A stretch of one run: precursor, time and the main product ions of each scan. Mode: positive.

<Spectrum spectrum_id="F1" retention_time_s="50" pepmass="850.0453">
<masses>193.991 225.929 232.923 248.909 441.987 544.972 562.895 636.956 675.960 676.002 694.029 807.996 809.008 850.042</masses>
<heights>0.254 0.191 0.199 0.284 0.225 0.292 0.212 0.225 0.195 0.216 0.229 1.000 0.250 0.504</heights>
</Spectrum>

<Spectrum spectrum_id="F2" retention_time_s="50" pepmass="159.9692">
<masses>97.969 101.058 106.939 113.968 118.947 123.044 141.955 143.000 159.972</masses>
<heights>0.863 0.336 0.294 0.418 0.514 0.253 0.370 0.247 1.000</heights>
</Spectrum>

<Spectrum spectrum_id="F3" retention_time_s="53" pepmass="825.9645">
<masses>229.915 247.898 256.918 337.910 407.896 470.902 547.960 581.943 631.000 693.961 764.934 779.711 822.026 825.962</masses>
<heights>0.216 0.472 0.212 0.204 0.188 0.176 0.192 0.176 0.176 0.244 0.204 0.208 0.308 1.000</heights>
</Spectrum>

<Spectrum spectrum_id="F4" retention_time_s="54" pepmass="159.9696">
<masses>97.099 97.969 100.934 113.960 124.966 130.975 136.951 141.960 148.041 159.968</masses>
<heights>0.382 0.639 0.382 0.319 0.097 0.306 0.326 0.528 0.465 1.000</heights>
</Spectrum>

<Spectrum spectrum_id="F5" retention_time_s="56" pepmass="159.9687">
<masses>88.934 108.954 113.959 114.104 118.884 128.951 137.951 140.951 141.093 141.959 142.096 144.010 159.968</masses>
<heights>0.463 0.577 0.358 0.512 0.569 0.293 0.309 0.317 0.577 0.366 0.268 0.496 1.000</heights>
</Spectrum>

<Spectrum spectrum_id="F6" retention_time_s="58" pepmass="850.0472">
<masses>208.090 388.982 411.994 431.952 521.113 543.938 567.944 583.968 635.958 675.961 727.656 808.001 809.002 850.052</masses>
<heights>0.264 0.184 0.184 0.196 0.172 0.228 0.172 0.208 0.200 0.188 0.200 1.000 0.572 0.772</heights>
</Spectrum>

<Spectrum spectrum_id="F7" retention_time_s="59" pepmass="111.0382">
<masses>77.995 87.006 99.013 100.034</masses>
<heights>0.835 1.000 0.781 0.808</heights>
</Spectrum>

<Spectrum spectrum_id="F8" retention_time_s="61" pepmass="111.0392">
<masses>88.021 96.011 97.030 99.013 100.018</masses>
<heights>0.143 0.131 0.469 1.000 0.074</heights>
</Spectrum>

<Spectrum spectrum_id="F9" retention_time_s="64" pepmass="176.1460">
<masses>106.992 111.102 120.105 125.002 129.116 136.954 138.124 142.120 146.954 150.865 151.936 153.954 158.004 159.973</masses>
<heights>0.382 0.396 0.549 0.368 0.507 0.431 1.000 0.472 0.438 0.451 0.340 0.361 0.458 0.528</heights>
</Spectrum>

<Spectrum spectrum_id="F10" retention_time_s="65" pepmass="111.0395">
<masses>79.063 87.005 88.023 90.007 90.922 91.886 96.010 97.028 99.016 100.030 105.009 108.023</masses>
<heights>0.129 0.724 0.348 0.324 0.243 0.181 1.000 0.333 0.305 0.119 0.205 0.386</heights>
</Spectrum>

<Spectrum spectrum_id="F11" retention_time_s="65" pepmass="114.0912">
<masses>92.948 114.090</masses>
<heights>0.052 1.000</heights>
</Spectrum>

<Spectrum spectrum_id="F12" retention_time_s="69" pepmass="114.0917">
<masses>113.055 113.962 114.089</masses>
<heights>0.414 0.400 1.000</heights>
</Spectrum>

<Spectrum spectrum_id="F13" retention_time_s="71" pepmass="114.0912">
<masses>113.003 113.057 113.074 114.057 114.092</masses>
<heights>0.213 0.213 0.197 0.201 1.000</heights>
</Spectrum>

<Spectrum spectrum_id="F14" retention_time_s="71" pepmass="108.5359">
<masses>77.904 87.004 90.922 90.945 99.012</masses>
<heights>0.085 1.000 0.845 0.761 0.535</heights>
</Spectrum>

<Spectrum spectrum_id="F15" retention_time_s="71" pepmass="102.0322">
<masses>79.017 84.956 88.019 88.042 88.070 97.027</masses>
<heights>0.513 0.856 1.000 0.579 0.263 0.698</heights>
</Spectrum>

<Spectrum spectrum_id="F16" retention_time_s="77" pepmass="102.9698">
<masses>79.021 88.021 88.124 100.024</masses>
<heights>1.000 1.000 0.343 0.914</heights>
</Spectrum>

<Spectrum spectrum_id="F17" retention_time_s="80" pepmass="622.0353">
<masses>193.189 230.959 263.956 332.933 334.941 385.002 409.918 414.791 415.970 427.001 542.789 544.852 548.938 622.033</masses>
<heights>0.043 0.468 0.255 0.199 0.291 0.376 0.440 0.156 0.347 0.156 0.163 0.255 0.220 1.000</heights>
</Spectrum>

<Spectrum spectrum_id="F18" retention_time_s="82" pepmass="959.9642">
<masses>228.915 321.929 368.935 369.107 602.736 655.741 748.067 827.939 833.152 865.419 886.446 929.050 957.984 959.977</masses>
<heights>0.513 0.540 0.336 0.434 0.460 0.407 0.354 0.407 0.363 0.319 0.407 0.389 1.000 0.814</heights>
</Spectrum>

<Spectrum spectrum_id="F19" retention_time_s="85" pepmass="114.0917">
<masses>112.960 113.028 113.062 114.059 114.091</masses>
<heights>0.257 0.266 0.491 0.261 1.000</heights>
</Spectrum>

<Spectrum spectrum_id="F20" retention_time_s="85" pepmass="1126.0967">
<masses>170.075 188.074 189.075 205.102 594.885 801.753 843.357 903.687 917.526 922.011 922.991 939.989 984.233 1078.645</masses>
<heights>0.357 1.000 0.409 0.427 0.216 0.322 0.228 0.292 0.269 0.479 0.240 0.222 0.304 0.240</heights>
</Spectrum>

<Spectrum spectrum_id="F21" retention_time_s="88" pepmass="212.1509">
<masses>97.971 149.061 152.046 167.948 188.988 195.061 195.128 196.139 206.165</masses>
<heights>0.432 1.000 0.333 0.288 0.243 0.387 1.000 0.478 0.432</heights>
</Spectrum>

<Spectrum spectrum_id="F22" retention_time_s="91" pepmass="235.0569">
<masses>163.025 183.136 191.046 218.906 235.057</masses>
<heights>0.391 0.574 0.356 0.591 1.000</heights>
</Spectrum>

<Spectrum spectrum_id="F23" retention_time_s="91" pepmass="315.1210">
<masses>149.060 150.028 172.949 190.060 205.164 221.772 237.084 285.938 297.947 298.906</masses>
<heights>1.000 0.299 0.184 0.354 0.524 0.041 0.326 0.245 0.224 0.279</heights>
</Spectrum>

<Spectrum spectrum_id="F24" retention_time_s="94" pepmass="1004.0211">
<masses>408.893 424.867 472.422 614.821 621.419 640.710 716.859 740.988 807.555 811.004 862.842 943.674 943.992 944.995</masses>
<heights>0.445 0.321 0.387 0.307 0.234 0.263 0.314 0.241 0.350 0.212 0.307 0.299 1.000 0.730</heights>
</Spectrum>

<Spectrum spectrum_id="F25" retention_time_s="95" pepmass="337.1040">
<masses>85.099 95.084 120.081 187.014 202.137 239.240 295.188 296.984 319.132 319.281 320.095 322.318 333.949 335.334</masses>
<heights>0.915 0.141 0.788 0.788 0.563 0.620 0.268 0.577 0.634 0.887 0.591 0.451 1.000 0.676</heights>
</Spectrum>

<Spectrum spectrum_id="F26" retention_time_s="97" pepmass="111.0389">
<masses>79.017 87.002 88.022 91.028 92.868 95.873 96.011 96.032 97.031 99.012 100.032 100.972 102.034</masses>
<heights>0.379 0.316 0.337 0.295 0.158 0.216 0.647 0.342 0.221 1.000 0.290 0.221 0.105</heights>
</Spectrum>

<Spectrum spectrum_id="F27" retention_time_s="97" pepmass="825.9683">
<masses>266.878 337.907 355.897 357.915 472.897 476.796 480.780 516.933 525.943 581.941 639.206 693.943 822.036 825.968</masses>
<heights>0.195 0.238 0.215 0.326 0.218 0.253 0.218 0.207 0.192 0.195 0.241 0.222 0.375 1.000</heights>
</Spectrum>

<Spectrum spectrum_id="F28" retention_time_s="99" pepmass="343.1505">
<masses>104.889 114.140 149.003 150.935 163.074 164.078 221.940 255.858 265.940 273.054 291.165 292.258 302.086 315.132</masses>
<heights>0.038 0.289 0.063 0.358 1.000 0.377 0.208 0.251 0.182 0.094 0.082 0.283 0.182 0.164</heights>
</Spectrum>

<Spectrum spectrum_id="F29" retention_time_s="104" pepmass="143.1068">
<masses>83.023 97.103 98.061 107.085 125.096 143.108</masses>
<heights>0.523 0.461 0.469 0.377 0.685 1.000</heights>
</Spectrum>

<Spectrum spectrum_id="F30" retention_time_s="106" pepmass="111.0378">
<masses>87.002 90.007 97.009 99.010 100.036</masses>
<heights>0.729 0.864 1.000 0.654 0.975</heights>
</Spectrum>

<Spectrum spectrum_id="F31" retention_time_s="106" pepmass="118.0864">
<masses>114.587 118.087</masses>
<heights>0.303 1.000</heights>
</Spectrum>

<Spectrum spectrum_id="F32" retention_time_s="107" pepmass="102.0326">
<masses>79.021 84.956 88.019 89.024 97.028</masses>
<heights>0.388 0.179 0.492 0.328 1.000</heights>
</Spectrum>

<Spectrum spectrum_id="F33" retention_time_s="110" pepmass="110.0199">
<masses>87.002 87.015 88.021 91.924 96.010 97.034 98.856 99.015 100.034 102.028 108.017 110.017</masses>
<heights>1.000 0.404 0.857 0.037 0.416 0.323 0.112 0.335 0.366 0.242 0.323 0.460</heights>
</Spectrum>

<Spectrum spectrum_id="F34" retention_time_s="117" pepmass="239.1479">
<masses>133.088 133.110 152.068 152.110 152.140 177.110 181.084 196.971 221.035 221.118 230.902 239.145</masses>
<heights>0.917 0.380 0.259 0.361 0.120 0.556 0.657 0.380 0.528 0.213 0.056 1.000</heights>
</Spectrum>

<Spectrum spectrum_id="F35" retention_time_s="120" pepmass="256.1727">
<masses>90.062 97.064 122.028 125.128 136.966 164.091 167.109 221.115 239.040 239.151 240.142</masses>
<heights>0.349 0.308 0.486 0.281 0.089 0.329 0.274 0.377 0.226 1.000 0.315</heights>
</Spectrum>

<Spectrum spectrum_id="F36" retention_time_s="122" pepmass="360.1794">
<masses>131.968 137.096 163.077 164.075 164.195 165.052 165.083 331.201 338.955 343.152</masses>
<heights>0.301 0.418 0.765 1.000 0.039 0.216 0.386 0.091 0.288 0.261</heights>
</Spectrum>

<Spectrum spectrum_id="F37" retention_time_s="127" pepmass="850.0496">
<masses>207.037 297.136 298.139 328.977 395.910 456.694 542.952 571.997 578.104 605.771 808.004 808.200 811.002 850.048</masses>
<heights>0.408 0.527 0.527 0.275 0.284 0.252 0.271 0.266 0.289 0.284 1.000 0.298 0.271 0.463</heights>
</Spectrum>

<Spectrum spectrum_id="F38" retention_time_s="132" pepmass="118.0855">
<masses>101.062 118.085</masses>
<heights>0.184 1.000</heights>
</Spectrum>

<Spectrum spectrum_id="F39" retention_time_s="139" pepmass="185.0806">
<masses>131.977 139.032 152.098 153.055 154.063 156.073 161.964 168.983 185.084</masses>
<heights>0.484 0.500 0.282 0.419 0.492 0.444 0.500 0.460 1.000</heights>
</Spectrum>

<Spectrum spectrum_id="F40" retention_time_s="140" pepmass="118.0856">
<masses>99.042 118.086</masses>
<heights>0.105 1.000</heights>
</Spectrum>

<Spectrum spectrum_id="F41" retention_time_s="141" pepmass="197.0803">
<masses>93.067 96.021 125.067 132.973 136.048 137.059 149.068 151.036 152.045 172.082 176.005 179.070 180.074 197.079</masses>
<heights>0.356 0.370 0.349 0.370 0.336 0.390 0.473 0.582 0.514 0.425 0.343 0.438 1.000 0.781</heights>
</Spectrum>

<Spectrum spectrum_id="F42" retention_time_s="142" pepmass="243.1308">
<masses>109.065 132.103 149.100 149.984 167.107 188.117 197.126 199.130 213.014 225.120 225.147 243.130</masses>
<heights>0.350 0.423 0.325 0.325 0.325 0.382 1.000 0.317 0.463 0.301 0.406 0.439</heights>
</Spectrum>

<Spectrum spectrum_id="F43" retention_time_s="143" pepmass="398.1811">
<masses>114.917 133.974 167.070 168.075 182.097 199.119 213.066 215.120 299.173 301.109 327.018 341.232 345.143 345.239</masses>
<heights>0.225 0.279 1.000 0.208 0.275 0.229 0.258 0.254 0.221 0.196 0.283 0.283 0.275 0.229</heights>
</Spectrum>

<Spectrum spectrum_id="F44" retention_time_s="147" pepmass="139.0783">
<masses>98.953 101.954 102.970 107.089 116.964 120.987 132.968</masses>
<heights>0.371 0.329 1.000 0.229 0.579 0.786 0.043</heights>
</Spectrum>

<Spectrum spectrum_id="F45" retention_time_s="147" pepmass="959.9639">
<masses>269.211 319.928 410.189 462.481 558.067 563.953 579.151 640.026 646.141 716.998 754.000 949.968 958.172 959.970</masses>
<heights>0.628 0.641 0.680 0.615 0.705 0.564 0.641 0.654 0.718 0.846 0.680 0.680 0.628 1.000</heights>
</Spectrum>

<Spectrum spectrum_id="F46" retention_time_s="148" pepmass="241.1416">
<masses>86.096 91.031 121.099 150.960 155.081 167.107 197.133 221.961 225.103 225.126 225.159 233.258 241.142</masses>
<heights>0.304 0.089 0.101 0.089 0.551 0.367 0.291 0.171 0.405 0.272 0.215 0.253 1.000</heights>
</Spectrum>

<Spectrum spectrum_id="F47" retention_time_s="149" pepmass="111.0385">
<masses>87.001 88.024 91.029 96.013 97.027 99.012 100.012 100.032 105.017 109.036</masses>
<heights>0.623 0.679 0.491 0.755 0.538 1.000 0.264 0.245 0.698 0.670</heights>
</Spectrum>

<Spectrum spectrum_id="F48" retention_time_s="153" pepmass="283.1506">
<masses>133.092 148.104 182.975 211.133 225.110 228.122 229.078 247.165 251.094 252.088 267.141 268.074 269.104 283.148</masses>
<heights>0.254 0.264 0.300 0.157 0.188 0.228 0.244 0.284 0.315 0.279 0.249 0.264 0.198 1.000</heights>
</Spectrum>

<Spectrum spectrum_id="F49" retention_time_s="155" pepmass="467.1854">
<masses>109.104 140.063 151.045 171.806 183.055 218.098 237.145 267.141 279.121 304.097 321.056 326.252 359.108 467.188</masses>
<heights>0.142 0.116 0.142 0.129 0.121 0.106 0.131 0.134 0.106 0.142 0.119 0.113 0.116 1.000</heights>
</Spectrum>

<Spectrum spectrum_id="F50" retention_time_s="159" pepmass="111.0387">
<masses>87.006 87.073 88.021 96.009 99.016</masses>
<heights>1.000 0.862 0.737 0.288 0.837</heights>
</Spectrum>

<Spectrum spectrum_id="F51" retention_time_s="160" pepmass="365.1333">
<masses>151.094 158.957 160.996 191.034 194.049 209.078 211.164 213.122 306.866 329.200 342.125 347.181 347.877 365.131</masses>
<heights>0.484 0.375 0.414 0.508 0.414 0.500 0.586 0.570 0.445 0.453 0.414 0.445 0.336 1.000</heights>
</Spectrum>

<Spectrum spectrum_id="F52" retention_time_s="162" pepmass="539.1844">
<masses>161.064 175.044 181.048 227.942 271.113 329.139 339.941 345.106 453.941 498.492 507.494 510.510 537.504 539.187</masses>
<heights>0.192 0.192 0.219 0.185 0.169 0.179 0.229 0.212 0.172 0.351 0.182 0.182 0.189 1.000</heights>
</Spectrum>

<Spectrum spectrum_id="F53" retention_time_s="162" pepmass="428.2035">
<masses>104.105 111.079 173.059 184.081 231.170 252.777 259.032 282.139 292.982 322.158 359.255 403.201 413.246 428.205</masses>
<heights>0.385 0.521 0.316 0.521 0.513 0.581 0.590 0.547 0.393 0.419 0.487 0.436 0.350 1.000</heights>
</Spectrum>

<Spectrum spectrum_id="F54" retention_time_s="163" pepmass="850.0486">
<masses>232.921 291.956 300.023 321.933 385.954 398.084 403.037 436.995 672.168 675.961 731.517 808.008 808.985 850.051</masses>
<heights>0.226 0.240 0.326 0.258 0.231 0.285 0.312 0.294 0.235 0.262 0.253 1.000 0.294 0.466</heights>
</Spectrum>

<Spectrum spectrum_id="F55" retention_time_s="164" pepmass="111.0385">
<masses>87.006 99.014 99.056 108.021 111.035</masses>
<heights>0.554 1.000 0.215 0.711 0.554</heights>
</Spectrum>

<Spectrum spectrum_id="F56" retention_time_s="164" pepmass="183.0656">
<masses>95.047 96.052 97.967 101.024 123.042 123.060 132.977 140.040 154.888 155.071 159.968 161.994 177.979 183.068</masses>
<heights>0.222 0.118 0.120 0.115 0.517 0.180 0.097 0.106 0.125 0.284 0.143 0.132 0.203 1.000</heights>
</Spectrum>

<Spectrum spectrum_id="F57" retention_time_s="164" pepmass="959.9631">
<masses>139.042 174.038 331.150 393.201 418.028 454.987 465.225 655.115 782.245 783.274 929.111 943.955 957.989 959.971</masses>
<heights>0.246 0.241 0.286 0.296 0.312 0.246 0.261 0.322 0.246 0.256 0.266 0.322 1.000 0.261</heights>
</Spectrum>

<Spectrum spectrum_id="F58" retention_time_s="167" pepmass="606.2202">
<masses>114.104 127.113 175.073 249.107 251.139 257.138 265.140 267.157 302.120 339.127 415.134 560.267 583.536 606.222</masses>
<heights>0.269 0.290 0.242 0.290 0.484 0.269 0.242 0.296 0.446 0.280 0.242 0.317 0.285 1.000</heights>
</Spectrum>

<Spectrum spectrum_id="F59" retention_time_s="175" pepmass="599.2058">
<masses>168.077 173.062 175.142 181.047 205.047 249.111 281.999 293.105 397.153 405.199 423.194 531.172 551.193 599.208</masses>
<heights>0.292 0.302 0.258 0.302 0.392 0.407 0.268 0.254 0.258 0.297 0.254 0.297 0.282 1.000</heights>
</Spectrum>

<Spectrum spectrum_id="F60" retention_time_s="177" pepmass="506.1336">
<masses>123.045 133.101 134.110 137.101 209.157 213.183 238.092 239.086 246.165 264.124 271.090 281.114 311.038 506.132</masses>
<heights>0.317 0.335 0.469 0.451 0.726 0.329 0.433 0.329 0.274 0.293 0.287 0.366 0.274 1.000</heights>
</Spectrum>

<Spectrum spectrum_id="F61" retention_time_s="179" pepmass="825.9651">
<masses>229.918 232.084 232.916 233.932 252.992 263.902 357.171 379.924 403.129 413.048 563.127 590.114 670.854 825.964</masses>
<heights>0.376 0.368 0.444 0.406 0.384 0.421 0.451 0.436 0.391 0.466 0.398 0.428 0.436 1.000</heights>
</Spectrum>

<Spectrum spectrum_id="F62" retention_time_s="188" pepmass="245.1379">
<masses>167.109 169.120 171.095 193.048 198.186 199.041 199.189 201.045 210.155 211.135 211.890 217.139 222.067 227.129</masses>
<heights>0.940 0.701 0.522 0.657 0.850 0.671 0.880 0.701 0.925 0.970 0.522 1.000 0.776 0.836</heights>
</Spectrum>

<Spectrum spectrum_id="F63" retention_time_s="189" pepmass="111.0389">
<masses>79.019 87.002 88.021 89.001 97.027 99.010</masses>
<heights>0.794 0.794 0.809 0.882 0.794 1.000</heights>
</Spectrum>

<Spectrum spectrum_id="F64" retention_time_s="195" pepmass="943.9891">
<masses>181.052 233.073 341.199 354.980 387.138 387.714 456.758 539.188 669.394 818.120 923.715 940.307 942.423 943.989</masses>
<heights>0.168 0.186 0.145 0.165 0.165 0.165 0.147 0.147 0.136 0.156 0.183 0.153 0.150 1.000</heights>
</Spectrum>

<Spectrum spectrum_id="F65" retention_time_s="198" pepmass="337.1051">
<masses>99.040 165.088 179.049 181.049 199.060 227.130 267.089 283.156 284.163 292.119 319.207 319.289 335.182 337.109</masses>
<heights>0.604 0.509 0.632 0.481 0.745 0.547 0.557 1.000 0.472 0.547 0.500 1.000 0.481 0.943</heights>
</Spectrum>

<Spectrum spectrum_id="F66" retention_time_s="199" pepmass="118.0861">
<masses>116.972 117.068 118.049 118.086</masses>
<heights>0.146 0.205 0.096 1.000</heights>
</Spectrum>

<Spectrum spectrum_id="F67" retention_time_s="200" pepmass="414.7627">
<masses>133.089 140.068 144.077 167.073 177.110 211.882 221.133 235.095 243.152 318.309 353.230 362.227 397.252 406.256</masses>
<heights>0.605 0.395 0.490 0.388 0.422 0.395 0.388 0.422 0.612 0.449 0.503 0.442 0.456 1.000</heights>
</Spectrum>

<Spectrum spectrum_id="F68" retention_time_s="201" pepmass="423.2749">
<masses>102.070 117.090 133.086 174.826 177.112 209.118 215.205 225.073 265.169 295.697 406.240 406.741 414.758 415.263</masses>
<heights>0.520 0.420 1.000 0.333 0.393 0.433 0.353 0.413 0.353 0.400 0.367 0.367 0.407 0.606</heights>
</Spectrum>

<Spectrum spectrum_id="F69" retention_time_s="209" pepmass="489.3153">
<masses>89.060 102.067 133.086 177.114 188.101 197.108 199.114 249.093 320.846 472.282 480.796 481.303 483.276 489.319</masses>
<heights>0.490 0.545 1.000 0.636 0.581 0.441 0.434 0.503 0.602 0.678 0.944 0.482 0.482 0.461</heights>
</Spectrum>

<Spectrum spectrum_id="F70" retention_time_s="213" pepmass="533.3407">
<masses>102.066 133.086 140.909 166.085 175.105 221.139 243.153 273.715 498.489 524.714 524.838 525.323 526.336 533.339</masses>
<heights>0.544 0.713 0.581 0.493 0.493 0.559 0.596 0.463 0.500 0.544 1.000 0.471 0.500 0.515</heights>
</Spectrum>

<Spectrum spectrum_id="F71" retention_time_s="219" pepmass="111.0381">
<masses>87.002 91.027 93.042 96.003 97.027 99.010 100.030</masses>
<heights>0.916 0.747 0.648 0.155 0.155 1.000 0.634</heights>
</Spectrum>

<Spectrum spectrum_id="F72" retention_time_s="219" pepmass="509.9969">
<masses>86.989 122.127 140.074 245.931 338.213 349.058 399.219 454.928 471.105 498.484 499.488 507.279 507.494 508.000</masses>
<heights>0.536 0.473 0.682 0.455 0.509 0.464 0.482 0.609 0.563 0.573 0.536 0.500 1.000 0.527</heights>
</Spectrum>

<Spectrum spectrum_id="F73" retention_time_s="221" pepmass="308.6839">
<masses>105.066 107.048 131.045 144.005 144.106 149.102 151.104 189.056 211.159 215.038 219.136 220.166 301.178 307.159</masses>
<heights>0.747 0.782 0.609 0.678 0.839 0.689 0.701 0.747 1.000 0.712 0.712 0.678 0.655 0.793</heights>
</Spectrum>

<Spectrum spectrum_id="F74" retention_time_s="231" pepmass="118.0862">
<masses>116.965 117.051 117.935 117.967 118.066 118.087</masses>
<heights>0.136 0.090 0.129 0.080 0.063 1.000</heights>
</Spectrum>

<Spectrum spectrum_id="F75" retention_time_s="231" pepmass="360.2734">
<masses>85.022 162.024 163.076 164.081 165.085 181.055 181.159 185.149 249.190 319.189 333.227 341.210 344.213 360.275</masses>
<heights>0.225 0.309 0.525 0.267 0.263 0.199 0.216 0.280 0.203 0.208 0.216 0.267 0.203 1.000</heights>
</Spectrum>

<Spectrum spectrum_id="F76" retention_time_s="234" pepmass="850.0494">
<masses>142.941 167.071 247.073 252.954 334.222 356.942 388.979 475.183 495.175 625.227 654.943 713.235 807.993 809.001</masses>
<heights>0.536 0.630 0.488 0.417 0.433 0.504 0.441 0.441 0.567 0.441 0.496 0.425 1.000 0.764</heights>
</Spectrum>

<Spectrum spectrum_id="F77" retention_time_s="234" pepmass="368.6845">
<masses>125.062 175.042 184.078 213.868 231.990 249.190 282.135 291.077 293.221 312.133 334.051 351.036 352.214 368.683</masses>
<heights>0.363 0.541 0.726 0.411 0.390 0.363 0.418 0.397 0.411 0.404 0.390 0.384 0.370 1.000</heights>
</Spectrum>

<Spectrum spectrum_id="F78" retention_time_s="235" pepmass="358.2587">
<masses>86.984 95.085 104.106 105.029 122.037 163.075 164.019 179.138 184.071 269.173 317.090 353.267 356.232 358.259</masses>
<heights>0.089 0.098 0.333 0.089 0.112 0.271 0.078 0.147 0.276 0.114 0.081 0.094 0.097 1.000</heights>
</Spectrum>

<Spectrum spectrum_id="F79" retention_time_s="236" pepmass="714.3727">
<masses>166.078 184.074 203.032 205.042 229.126 283.095 302.892 337.099 362.935 375.913 399.156 556.200 655.915 714.378</masses>
<heights>0.462 1.000 0.301 0.289 0.387 0.370 0.376 0.289 0.312 0.306 0.289 0.347 0.335 0.982</heights>
</Spectrum>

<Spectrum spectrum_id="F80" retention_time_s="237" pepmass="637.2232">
<masses>85.061 223.061 248.792 302.152 310.155 335.189 351.211 457.161 494.692 497.881 505.151 524.796 547.919 637.226</masses>
<heights>0.407 0.430 0.370 0.481 0.474 0.467 0.422 0.400 0.378 0.437 0.385 0.452 0.452 1.000</heights>
</Spectrum>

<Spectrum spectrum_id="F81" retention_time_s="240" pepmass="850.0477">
<masses>104.113 233.082 235.077 237.969 451.264 451.942 489.163 579.055 593.974 675.981 741.720 808.000 809.020 850.047</masses>
<heights>0.325 0.345 0.335 0.278 0.267 0.272 0.288 0.309 0.272 0.502 0.288 1.000 0.461 0.278</heights>
</Spectrum>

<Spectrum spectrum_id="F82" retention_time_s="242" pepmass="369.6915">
<masses>104.111 107.089 162.019 165.070 172.116 173.111 175.036 184.069 258.111 259.941 279.112 302.124 305.926 354.348</masses>
<heights>1.000 0.943 0.743 0.800 0.800 0.786 0.829 0.900 0.929 0.671 0.700 0.957 0.714 0.771</heights>
</Spectrum>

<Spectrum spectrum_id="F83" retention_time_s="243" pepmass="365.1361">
<masses>101.058 141.124 145.097 185.051 185.116 209.996 267.157 296.231 319.292 335.859 341.122 346.093 348.033 365.141</masses>
<heights>0.389 0.333 0.333 0.347 0.354 0.368 0.326 0.403 0.431 0.375 0.368 0.431 0.340 1.000</heights>
</Spectrum>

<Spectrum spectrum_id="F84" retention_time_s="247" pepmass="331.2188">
<masses>93.067 130.052 149.058 177.131 207.128 210.117 216.893 228.065 265.095 271.090 288.103 297.162 297.196 329.251</masses>
<heights>0.197 0.483 1.000 0.197 0.269 0.265 0.226 0.188 0.188 0.197 0.256 0.197 0.256 0.278</heights>
</Spectrum>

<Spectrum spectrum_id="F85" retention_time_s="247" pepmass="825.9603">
<masses>157.058 181.060 193.076 201.093 247.133 269.933 281.221 294.096 297.112 331.114 360.149 443.904 670.021 825.964</masses>
<heights>0.335 0.412 0.429 0.323 0.323 0.388 0.312 0.329 0.341 0.312 0.318 0.323 0.294 1.000</heights>
</Spectrum>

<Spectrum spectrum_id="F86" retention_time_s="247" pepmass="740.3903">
<masses>219.068 221.156 223.073 233.091 254.097 295.096 376.133 498.165 677.275 705.378 731.270 737.433 738.232 740.390</masses>
<heights>0.929 0.607 0.655 0.643 1.000 0.583 0.690 0.821 0.714 0.643 0.679 0.595 0.631 0.738</heights>
</Spectrum>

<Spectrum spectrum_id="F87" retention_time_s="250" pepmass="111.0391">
<masses>79.017 91.025 99.013 100.030 109.036</masses>
<heights>0.438 0.488 1.000 0.752 0.430</heights>
</Spectrum>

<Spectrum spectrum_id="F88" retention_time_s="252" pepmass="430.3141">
<masses>95.084 96.091 155.073 163.076 177.062 209.115 215.175 231.167 233.185 253.159 275.197 375.196 376.214 430.314</masses>
<heights>0.361 0.302 0.238 0.250 0.222 0.214 0.206 0.242 0.250 0.210 0.222 0.246 0.218 1.000</heights>
</Spectrum>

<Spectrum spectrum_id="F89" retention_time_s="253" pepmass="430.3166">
<masses>111.077 143.104 155.070 193.068 205.122 211.133 217.101 289.083 303.220 321.117 321.167 375.193 413.238 430.316</masses>
<heights>0.500 1.000 0.500 0.491 0.482 0.582 0.464 0.573 0.627 0.509 0.491 0.591 0.455 0.500</heights>
</Spectrum>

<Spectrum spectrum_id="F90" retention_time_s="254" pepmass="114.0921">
<masses>113.062 113.650 113.994 114.091 114.255</masses>
<heights>0.279 0.180 0.061 1.000 0.152</heights>
</Spectrum>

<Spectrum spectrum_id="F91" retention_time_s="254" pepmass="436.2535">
<masses>91.051 169.045 227.130 231.122 245.138 267.784 301.047 383.209 401.222 402.221 415.111 433.205 434.273 436.260</masses>
<heights>0.378 0.390 0.805 0.622 0.884 0.427 0.378 0.787 1.000 0.622 0.390 0.585 0.372 0.549</heights>
</Spectrum>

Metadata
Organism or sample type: Homo sapiens
Acquired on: maXis
Run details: material: skin swab, Armpit; clinical group: healthy; time: week 8; method: C18 positive ESI, maXis Q-TOF; treatment: personal products resumed
Title: BP-Microbiome Skin samples 12 volunteers
